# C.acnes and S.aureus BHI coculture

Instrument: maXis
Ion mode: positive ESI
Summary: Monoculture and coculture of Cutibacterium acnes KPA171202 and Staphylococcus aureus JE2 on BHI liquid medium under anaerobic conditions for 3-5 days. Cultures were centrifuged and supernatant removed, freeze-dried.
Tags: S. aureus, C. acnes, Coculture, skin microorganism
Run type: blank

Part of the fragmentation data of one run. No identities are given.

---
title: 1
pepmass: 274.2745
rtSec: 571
mz_array: [106.086, 142.137, 156.080, 177.088, 212.125, 228.125, 255.253, 256.261, 257.264, 274.275]
intensity_array: [7, 6, 5, 10, 5, 8, 7, 11, 6, 100]

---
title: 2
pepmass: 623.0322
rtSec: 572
mz_array: [289.943, 331.953, 351.960, 353.955, 393.970, 395.966, 413.977, 415.972, 455.987, 457.985, 475.993, 477.989, 478.988, 540.006, 541.007, 558.016, 559.020, 623.031]
intensity_array: [7, 11, 8, 4, 24, 4, 14, 16, 20, 7, 23, 40, 5, 99, 14, 33, 4, 100]

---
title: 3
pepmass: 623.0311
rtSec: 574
mz_array: [287.948, 289.944, 331.953, 351.959, 353.957, 393.970, 395.969, 413.976, 415.972, 455.988, 457.983, 475.993, 477.989, 478.985, 540.006, 541.010, 558.015, 623.032]
intensity_array: [4, 6, 11, 9, 4, 24, 4, 13, 14, 17, 5, 23, 37, 4, 100, 11, 32, 100]

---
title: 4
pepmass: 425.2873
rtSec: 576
mz_array: [102.974, 107.047, 109.103, 123.084, 211.141, 223.081, 249.155, 255.088, 282.273, 324.328, 362.164, 377.231, 379.194, 385.176, 423.192, 425.286]
intensity_array: [2, 2, 2, 2, 2, 2, 2, 2, 2, 4, 2, 3, 2, 2, 2, 100]

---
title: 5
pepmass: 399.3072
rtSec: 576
mz_array: [96.922, 123.114, 132.098, 137.074, 151.094, 183.061, 193.128, 209.126, 224.127, 231.028, 234.115, 291.171, 313.138, 336.228, 399.311]
intensity_array: [6, 5, 4, 5, 5, 5, 4, 6, 6, 5, 4, 17, 5, 17, 100]

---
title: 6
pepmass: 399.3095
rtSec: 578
mz_array: [149.109, 174.973, 176.064, 213.053, 252.246, 255.058, 267.083, 280.116, 291.172, 292.177, 293.034, 336.228, 337.235, 397.179, 397.242, 397.307, 399.308]
intensity_array: [6, 7, 6, 14, 7, 6, 6, 6, 19, 11, 8, 16, 13, 6, 5, 10, 100]

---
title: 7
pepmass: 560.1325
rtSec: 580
mz_array: [224.064, 225.059, 226.048, 227.041, 228.037, 286.013, 287.009, 288.010, 299.064, 300.062, 301.063, 302.061, 303.055, 356.066, 357.063, 358.070, 359.067, 560.134]
intensity_array: [8, 13, 10, 16, 7, 7, 14, 9, 7, 12, 22, 17, 8, 5, 10, 13, 9, 100]

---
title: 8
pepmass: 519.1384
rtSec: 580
mz_array: [149.045, 167.054, 168.057, 225.038, 239.097, 281.049, 282.048, 283.033, 284.032, 285.014, 299.061, 300.060, 301.061, 302.066, 344.976, 345.979, 359.030, 516.371]
intensity_array: [10, 60, 17, 9, 12, 21, 7, 10, 9, 6, 100, 34, 21, 9, 31, 12, 8, 7]

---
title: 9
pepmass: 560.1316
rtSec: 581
mz_array: [223.062, 224.063, 225.057, 226.052, 227.040, 229.032, 286.011, 287.008, 288.010, 300.062, 301.059, 302.063, 305.016, 357.068, 358.065, 359.065, 517.285, 560.133]
intensity_array: [21, 11, 17, 11, 16, 6, 14, 16, 11, 9, 22, 13, 6, 14, 8, 7, 8, 100]

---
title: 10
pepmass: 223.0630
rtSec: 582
mz_array: [98.056, 105.069, 120.080, 132.957, 149.095, 152.067, 154.123, 169.039, 179.055, 191.001, 194.069, 209.015]
intensity_array: [45, 83, 95, 51, 51, 47, 52, 88, 51, 59, 63, 100]

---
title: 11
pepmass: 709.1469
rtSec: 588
mz_array: [223.062, 225.045, 227.043, 286.010, 299.063, 300.061, 301.061, 302.064, 303.062, 355.069, 356.075, 357.070, 358.075, 373.080, 430.090, 431.093, 432.085, 709.147]
intensity_array: [9, 11, 6, 8, 23, 29, 7, 9, 6, 18, 18, 28, 18, 7, 12, 11, 8, 100]

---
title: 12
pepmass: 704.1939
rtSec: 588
mz_array: [223.064, 224.062, 225.041, 226.043, 227.022, 281.050, 285.009, 299.062, 300.061, 301.055, 355.068, 356.072, 357.068, 359.030, 362.030, 371.101, 373.080, 429.086]
intensity_array: [63, 14, 28, 13, 8, 10, 28, 57, 14, 7, 100, 21, 11, 27, 8, 12, 11, 21]

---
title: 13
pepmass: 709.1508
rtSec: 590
mz_array: [176.074, 223.061, 224.061, 227.043, 284.999, 287.001, 299.061, 301.058, 355.069, 356.071, 357.073, 358.073, 359.063, 360.025, 361.027, 374.089, 431.094, 709.146]
intensity_array: [5, 10, 5, 8, 4, 6, 20, 14, 11, 11, 12, 14, 5, 9, 11, 4, 5, 100]

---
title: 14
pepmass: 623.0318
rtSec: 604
mz_array: [287.947, 289.942, 331.953, 351.960, 353.955, 373.964, 393.970, 413.977, 415.973, 455.987, 457.983, 475.993, 477.989, 478.991, 540.006, 541.009, 558.016, 623.031]
intensity_array: [4, 8, 12, 9, 4, 4, 22, 15, 13, 20, 7, 25, 38, 4, 97, 10, 34, 100]

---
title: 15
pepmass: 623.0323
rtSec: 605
mz_array: [287.945, 289.943, 331.954, 351.960, 353.953, 373.965, 393.970, 395.966, 413.977, 415.973, 455.987, 457.983, 475.994, 477.989, 540.005, 541.008, 558.017, 623.032]
intensity_array: [5, 7, 12, 9, 5, 5, 22, 5, 14, 16, 21, 7, 25, 40, 100, 12, 33, 91]

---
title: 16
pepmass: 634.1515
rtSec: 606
mz_array: [223.062, 224.064, 225.058, 227.043, 285.011, 286.013, 287.006, 299.065, 300.064, 301.060, 302.058, 355.069, 356.070, 357.068, 358.070, 359.067, 362.025, 634.150]
intensity_array: [15, 15, 22, 13, 11, 10, 18, 16, 15, 15, 10, 12, 20, 38, 30, 15, 11, 100]

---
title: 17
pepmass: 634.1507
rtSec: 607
mz_array: [223.061, 224.066, 225.058, 227.043, 286.011, 287.006, 288.007, 299.060, 300.062, 301.062, 302.061, 356.070, 357.069, 358.068, 359.067, 361.023, 362.028, 634.151]
intensity_array: [17, 17, 23, 12, 14, 18, 10, 17, 14, 22, 11, 23, 32, 35, 14, 17, 11, 100]

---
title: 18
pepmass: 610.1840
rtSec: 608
mz_array: [149.046, 167.055, 223.062, 225.043, 239.095, 240.093, 241.093, 285.010, 286.010, 299.061, 300.061, 303.022, 344.979, 355.070, 356.071, 357.069, 373.081, 418.996]
intensity_array: [9, 29, 10, 14, 53, 10, 9, 55, 10, 57, 11, 20, 9, 100, 36, 17, 13, 20]

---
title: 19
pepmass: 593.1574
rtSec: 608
mz_array: [167.053, 225.043, 239.094, 240.099, 285.008, 286.007, 287.007, 299.061, 300.064, 303.022, 304.026, 310.310, 344.981, 355.071, 356.067, 373.080, 418.999, 590.429]
intensity_array: [44, 15, 87, 20, 100, 42, 26, 88, 21, 42, 18, 15, 19, 95, 50, 19, 19, 12]

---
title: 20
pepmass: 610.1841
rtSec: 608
mz_array: [167.055, 221.084, 225.042, 239.094, 240.095, 285.010, 286.010, 299.061, 300.062, 303.020, 344.976, 355.070, 356.070, 357.069, 373.081, 415.037, 418.996, 419.995]
intensity_array: [34, 9, 11, 60, 11, 55, 10, 54, 14, 15, 9, 100, 26, 16, 12, 10, 20, 8]

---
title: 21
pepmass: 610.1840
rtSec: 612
mz_array: [167.055, 221.085, 225.041, 239.095, 240.096, 285.010, 286.010, 299.062, 300.061, 303.020, 344.976, 355.070, 356.070, 357.068, 373.081, 415.036, 418.995, 419.996]
intensity_array: [35, 11, 9, 64, 15, 51, 13, 60, 12, 15, 11, 100, 32, 17, 10, 11, 25, 9]

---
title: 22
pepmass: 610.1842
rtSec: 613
mz_array: [167.055, 221.084, 239.095, 240.095, 266.998, 285.010, 286.010, 299.062, 300.063, 303.020, 344.977, 355.070, 356.071, 357.068, 373.082, 415.035, 418.995, 419.994]
intensity_array: [42, 12, 64, 14, 9, 55, 12, 65, 15, 17, 12, 100, 34, 20, 9, 12, 25, 9]

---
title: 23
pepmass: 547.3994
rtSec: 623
mz_array: [97.026, 119.080, 130.051, 131.005, 135.082, 185.074, 193.013, 194.014, 234.037, 305.139, 306.143, 323.145, 350.153, 487.365, 494.004, 545.398]
intensity_array: [4, 4, 5, 4, 11, 4, 100, 11, 4, 69, 22, 12, 4, 5, 16, 5]

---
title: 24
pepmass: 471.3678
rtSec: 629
mz_array: [111.116, 118.082, 125.079, 132.105, 134.995, 193.117, 331.332, 363.003, 469.256, 469.322, 471.364]
intensity_array: [3, 3, 3, 3, 3, 3, 3, 3, 4, 4, 100]

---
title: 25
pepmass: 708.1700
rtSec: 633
mz_array: [223.064, 225.050, 285.010, 287.006, 299.062, 300.062, 301.060, 355.070, 356.070, 357.069, 358.068, 359.029, 359.067, 360.031, 361.028, 362.029, 373.101, 708.169]
intensity_array: [30, 17, 11, 17, 29, 18, 40, 25, 34, 66, 29, 13, 16, 18, 27, 12, 11, 100]

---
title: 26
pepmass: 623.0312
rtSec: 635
mz_array: [289.942, 331.952, 351.960, 353.953, 393.971, 413.976, 415.971, 455.988, 457.985, 475.993, 477.989, 478.987, 540.007, 541.010, 558.017, 559.022, 623.033]
intensity_array: [5, 8, 9, 4, 20, 13, 12, 18, 6, 20, 33, 4, 97, 9, 29, 4, 100]

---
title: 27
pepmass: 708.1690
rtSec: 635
mz_array: [223.063, 224.065, 225.054, 286.012, 287.005, 299.059, 300.062, 301.059, 302.058, 355.069, 356.072, 357.067, 358.067, 359.066, 360.029, 361.026, 362.027, 708.167]
intensity_array: [29, 15, 22, 15, 17, 32, 26, 27, 18, 30, 31, 48, 33, 14, 16, 29, 16, 100]

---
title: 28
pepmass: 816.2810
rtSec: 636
mz_array: [132.101, 133.103, 167.058, 223.062, 225.041, 299.065, 355.071, 356.074, 359.028, 360.033, 373.105, 429.085]
intensity_array: [100, 4, 6, 12, 7, 6, 14, 6, 20, 4, 6, 5]

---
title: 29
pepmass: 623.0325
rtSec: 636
mz_array: [287.947, 289.944, 331.954, 351.960, 353.956, 373.964, 393.970, 413.977, 415.973, 455.987, 457.984, 475.995, 477.989, 540.006, 541.009, 558.018, 559.020, 623.032]
intensity_array: [6, 6, 11, 9, 6, 5, 22, 13, 12, 17, 6, 20, 38, 100, 10, 34, 5, 92]

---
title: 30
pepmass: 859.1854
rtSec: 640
mz_array: [99.075, 135.119, 223.063, 225.043, 225.063, 227.024, 229.065, 287.007, 299.068, 301.063, 355.067, 357.070, 358.070, 361.029, 432.086, 636.162, 857.187, 859.183]
intensity_array: [6, 7, 8, 9, 9, 7, 7, 6, 9, 7, 14, 14, 6, 9, 8, 6, 94, 100]
